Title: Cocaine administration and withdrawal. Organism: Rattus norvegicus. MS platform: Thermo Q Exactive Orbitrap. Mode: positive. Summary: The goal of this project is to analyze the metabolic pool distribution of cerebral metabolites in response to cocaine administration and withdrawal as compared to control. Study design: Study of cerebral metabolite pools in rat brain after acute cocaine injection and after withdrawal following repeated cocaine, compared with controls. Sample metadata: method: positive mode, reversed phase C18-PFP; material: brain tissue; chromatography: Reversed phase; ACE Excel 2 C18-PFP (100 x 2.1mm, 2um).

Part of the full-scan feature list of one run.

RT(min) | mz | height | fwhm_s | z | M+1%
4.48 | 957.6 | 5.1e4 | 3 | 1 | 76
4.48 | 519.2 | 4.9e4 | 2 | - | -
4.48 | 900.3 | 4.7e4 | 3 | - | -
4.48 | 968.3 | 4.0e4 | 3 | - | -
4.48 | 671.4 | 3.4e4 | 3 | - | -
4.48 | 957.0 | 3.3e4 | 2 | - | -
4.48 | 904.3 | 3.2e4 | 3 | - | -
4.48 | 829.1 | 3.2e4 | 3 | - | -
4.48 | 498.7 | 3.2e4 | 3 | - | -
4.49 | 944.2 | 1.5e5 | 2 | - | -
4.49 | 946.7 | 9.1e4 | 3 | 1 | 38
4.49 | 803.2 | 8.2e4 | 3 | - | -
4.49 | 938.7 | 7.9e4 | 3 | - | -
4.49 | 775.8 | 7.8e4 | 3 | - | -
4.49 | 808.6 | 7.5e4 | 4 | - | -
4.49 | 684.6 | 6.4e4 | 2 | 1 | 53
4.49 | 951.3 | 6.3e4 | 2 | 1 | 96
4.49 | 995.2 | 5.8e4 | 2 | - | -
4.49 | 959.5 | 4.6e4 | 4 | 1 | 78
4.49 | 967.7 | 4.6e4 | 2 | - | -
4.49 | 934.1 | 4.3e4 | 3 | - | -
4.49 | 919.1 | 4.2e4 | 3 | - | -
4.49 | 856.6 | 4.1e4 | 5 | - | -
4.49 | 961.4 | 4.0e4 | 2 | 1 | 63
4.49 | 673.3 | 3.8e4 | 2 | - | -
4.49 | 956.0 | 3.1e4 | 2 | - | -
4.49 | 955.1 | 3.1e4 | 5 | - | -
4.50 | 883.5 | 8.7e4 | 3 | 1 | 62
4.50 | 851.1 | 7.3e4 | 3 | - | -
4.50 | 890.1 | 7.1e4 | 2 | 1 | 67
4.50 | 879.3 | 7.0e4 | 3 | 1 | 45
4.50 | 513.7 | 6.7e4 | 3 | 1 | 51
4.50 | 946.4 | 6.5e4 | 4 | - | -
4.50 | 512.3 | 6.0e4 | 4 | - | -
4.50 | 889.0 | 6.0e4 | 3 | - | -
4.50 | 881.0 | 5.6e4 | 3 | 1 | 64
4.50 | 857.2 | 5.3e4 | 2 | - | -
4.50 | 939.4 | 5.0e4 | 3 | - | -
4.50 | 236.1 | 4.1e4 | 4 | - | -
4.50 | 869.2 | 4.1e4 | 3 | - | -
4.50 | 864.4 | 3.7e4 | 2 | - | -
4.50 | 505.1 | 3.7e4 | 2 | - | -
4.50 | 777.9 | 3.4e4 | 3 | - | -
4.50 | 903.9 | 3.2e4 | 3 | - | -
4.50 | 828.2 | 3.1e4 | 3 | - | -
4.50 | 883.9 | 1.4e5 | 3 | 1 | 43
4.50 | 810.9 | 1.2e5 | 3 | - | -
4.50 | 809.6 | 1.2e5 | 3 | - | -
4.50 | 529.0 | 1.2e5 | 3 | 1 | 41
4.50 | 873.7 | 1.1e5 | 3 | 1 | 42
4.50 | 876.8 | 1.1e5 | 3 | 1 | 34
4.50 | 878.7 | 1.1e5 | 3 | - | -
4.50 | 805.9 | 7.4e4 | 3 | - | -
4.50 | 516.1 | 7.2e4 | 3 | - | -
4.50 | 876.1 | 7.2e4 | 3 | - | -
4.50 | 815.6 | 7.1e4 | 3 | 1 | 67
4.50 | 824.7 | 6.8e4 | 3 | - | -
4.50 | 812.7 | 6.0e4 | 3 | 1 | 70
4.50 | 932.1 | 5.9e4 | 3 | - | -
4.50 | 789.6 | 5.5e4 | 3 | - | -
4.50 | 844.4 | 5.4e4 | 3 | 1 | 56
4.50 | 723.0 | 5.2e4 | 3 | 1 | 43
4.50 | 708.5 | 4.6e4 | 2 | - | -
4.50 | 839.8 | 4.1e4 | 6 | 1 | 76
4.50 | 795.0 | 3.7e4 | 5 | - | -
4.50 | 906.3 | 3.7e4 | 2 | 1 | 51
4.50 | 520.5 | 3.6e4 | 4 | - | -
4.50 | 895.5 | 3.5e4 | 3 | - | -
4.50 | 464.3 | 3.3e4 | 3 | - | -
4.50 | 905.5 | 3.0e4 | 7 | - | -
4.51 | 465.5 | 1.3e5 | 2 | - | -
4.51 | 886.8 | 8.7e4 | 3 | - | -
4.51 | 247.2 | 7.8e4 | 2 | - | -
4.51 | 699.1 | 6.1e4 | 3 | 1 | 55
4.51 | 255.2 | 5.7e4 | 2 | - | -
4.51 | 713.7 | 5.0e4 | 4 | - | -
4.51 | 830.4 | 4.3e4 | 4 | - | -
4.51 | 818.6 | 4.1e4 | 4 | - | -
4.51 | 941.1 | 4.1e4 | 6 | 1 | 67
4.51 | 826.6 | 3.8e4 | 2 | - | -
4.51 | 703.1 | 3.8e4 | 3 | - | -
4.51 | 843.5 | 3.6e4 | 3 | - | -
4.51 | 813.4 | 3.3e4 | 2 | 1 | 53
4.51 | 943.1 | 3.3e4 | 3 | - | -
4.52 | 714.0 | 1.1e5 | 4 | - | -
4.52 | 536.7 | 5.0e4 | 2 | - | -
4.52 | 522.9 | 4.9e4 | 2 | - | -
4.52 | 449.2 | 4.8e4 | 2 | - | -
4.52 | 283.8 | 4.7e4 | 3 | - | -
4.52 | 531.0 | 4.5e4 | 3 | - | -
4.52 | 525.4 | 4.2e4 | 3 | - | -
4.52 | 450.4 | 4.0e4 | 3 | - | -
4.52 | 933.7 | 4.0e4 | 3 | - | -
4.52 | 95.2 | 3.9e4 | 3 | - | -
4.52 | 841.9 | 3.1e4 | 5 | - | -
4.53 | 210.2 | 1.3e5 | 2 | - | -
4.53 | 838.8 | 6.9e4 | 2 | - | -
4.53 | 231.2 | 5.6e4 | 3 | - | -
4.53 | 541.4 | 5.5e4 | 3 | - | -
4.53 | 714.6 | 5.3e4 | 3 | 1 | 65
4.53 | 830.8 | 4.1e4 | 3 | - | -
4.53 | 208.3 | 1.4e5 | 2 | - | -
4.53 | 546.7 | 5.8e4 | 2 | - | -
4.53 | 538.1 | 5.1e4 | 2 | - | -
4.53 | 224.2 | 4.8e4 | 5 | - | -
4.53 | 542.4 | 4.3e4 | 3 | - | -
4.53 | 134.2 | 4.1e4 | 2 | - | -
4.53 | 433.2 | 3.7e4 | 2 | - | -
4.53 | 434.1 | 3.6e4 | 2 | 1 | 46
4.54 | 728.7 | 6.9e4 | 2 | - | -
4.54 | 533.9 | 4.0e4 | 3 | - | -
4.54 | 547.6 | 3.5e4 | 3 | - | -
4.55 | 322.2 | 9.2e4 | 2 | 1 | 32
4.55 | 557.8 | 8.1e4 | 2 | - | -
4.55 | 743.1 | 5.1e4 | 2 | 1 | 58
4.55 | 206.2 | 4.8e4 | 16 | - | -
4.55 | 549.2 | 4.1e4 | 2 | - | -
4.55 | 554.1 | 4.0e4 | 2 | - | -
4.55 | 564.5 | 6.3e4 | 2 | 1 | 40
4.56 | 331.0 | 1.0e5 | 2 | - | -
4.56 | 568.8 | 8.1e4 | 2 | - | -
4.56 | 314.2 | 7.1e4 | 2 | - | -
4.56 | 758.0 | 6.6e4 | 2 | - | -
4.56 | 332.0 | 6.0e4 | 2 | 1 | 36
4.56 | 315.2 | 3.9e4 | 3 | - | -
4.56 | 560.3 | 3.8e4 | 2 | - | -
4.57 | 572.9 | 1.1e5 | 2 | - | -
4.57 | 583.6 | 3.9e4 | 3 | - | -
4.57 | 772.6 | 3.8e4 | 3 | - | -
4.57 | 268.2 | 3.8e4 | 10 | - | -
4.58 | 897.2 | 9.8e4 | 3 | - | -
4.58 | 907.5 | 6.5e4 | 2 | 1 | 57
4.58 | 579.8 | 6.1e4 | 2 | 1 | 47
4.58 | 910.5 | 4.9e4 | 3 | 1 | 79
4.58 | 912.3 | 4.2e4 | 3 | - | -
4.58 | 897.9 | 4.1e4 | 5 | 1 | 56
4.58 | 261.1 | 4.1e4 | 3 | - | -
4.58 | 904.2 | 3.8e4 | 3 | 1 | 82
4.58 | 909.2 | 3.4e4 | 4 | - | -
4.58 | 471.1 | 3.3e4 | 3 | - | -
4.58 | 833.2 | 1.0e5 | 2 | - | -
4.58 | 192.2 | 1.0e5 | 2 | - | -
4.58 | 889.4 | 9.9e4 | 3 | - | -
4.58 | 821.9 | 8.3e4 | 3 | - | -
4.58 | 902.3 | 8.0e4 | 3 | 1 | 44
4.58 | 590.9 | 7.0e4 | 3 | - | -
4.58 | 909.9 | 6.3e4 | 2 | - | -
4.58 | 900.2 | 4.9e4 | 3 | - | -
4.58 | 916.0 | 4.6e4 | 3 | 1 | 76
4.58 | 842.5 | 3.1e4 | 4 | - | -
4.59 | 827.6 | 6.3e4 | 3 | - | -
4.59 | 900.7 | 5.3e4 | 4 | - | -
4.59 | 597.5 | 5.0e4 | 3 | 1 | 43
4.59 | 591.7 | 4.6e4 | 3 | - | -
4.59 | 593.1 | 3.4e4 | 3 | - | -
4.59 | 336.1 | 3.3e4 | 3 | - | -
4.60 | 601.7 | 6.8e4 | 2 | - | -
4.60 | 488.7 | 6.5e4 | 3 | - | -
4.60 | 827.2 | 4.8e4 | 3 | - | -
4.60 | 828.2 | 4.4e4 | 2 | 1 | 70
4.60 | 802.1 | 4.1e4 | 2 | - | -
4.60 | 816.4 | 3.9e4 | 2 | - | -
4.60 | 834.7 | 3.3e4 | 3 | - | -
4.60 | 606.2 | 1.1e5 | 4 | - | -
4.60 | 497.2 | 8.2e4 | 2 | - | -
4.60 | 612.8 | 6.1e4 | 3 | 1 | 47
4.60 | 604.1 | 5.2e4 | 3 | - | -
4.60 | 608.6 | 4.1e4 | 3 | 1 | 25
4.60 | 493.9 | 3.5e4 | 2 | - | -
4.61 | 628.0 | 7.0e4 | 3 | - | -
4.61 | 498.0 | 4.8e4 | 3 | - | -
4.61 | 211.1 | 3.9e4 | 4 | - | -
4.61 | 499.2 | 3.5e4 | 2 | 1 | 44
4.62 | 506.2 | 9.8e4 | 2 | - | -
4.62 | 506.9 | 7.5e4 | 3 | 1 | 53
4.62 | 623.9 | 6.4e4 | 2 | - | -
4.62 | 619.3 | 6.1e4 | 2 | 1 | 53
4.62 | 502.5 | 4.1e4 | 2 | - | -
4.62 | 254.2 | 1.4e5 | 2 | 1 | 25
4.62 | 514.9 | 1.3e5 | 2 | 1 | 39
4.62 | 634.8 | 8.1e4 | 2 | 1 | 31
4.62 | 511.5 | 6.1e4 | 2 | 1 | 38
4.62 | 630.5 | 3.8e4 | 2 | - | -
4.62 | 389.3 | 3.4e4 | 3 | - | -
4.63 | 639.0 | 9.5e4 | 3 | - | -
4.63 | 317.3 | 6.3e4 | 3 | - | -
4.63 | 241.2 | 5.4e4 | 3 | - | -
4.63 | 268.9 | 5.2e4 | 4 | - | -
4.63 | 316.3 | 5.2e4 | 2 | - | -
4.63 | 645.6 | 5.0e4 | 2 | - | -
4.63 | 520.2 | 4.1e4 | 3 | - | -
4.63 | 641.4 | 3.5e4 | 2 | - | -
4.63 | 640.4 | 3.3e4 | 3 | - | -
4.63 | 521.2 | 3.2e4 | 2 | - | -
4.64 | 208.1 | 1.4e5 | 3 | - | -
4.64 | 532.5 | 1.2e5 | 3 | - | -
4.64 | 177.1 | 1.1e5 | 3 | - | -
4.64 | 650.2 | 8.7e4 | 3 | 1 | 28
4.64 | 191.1 | 5.5e4 | 2 | - | -
4.64 | 515.6 | 5.0e4 | 3 | - | -
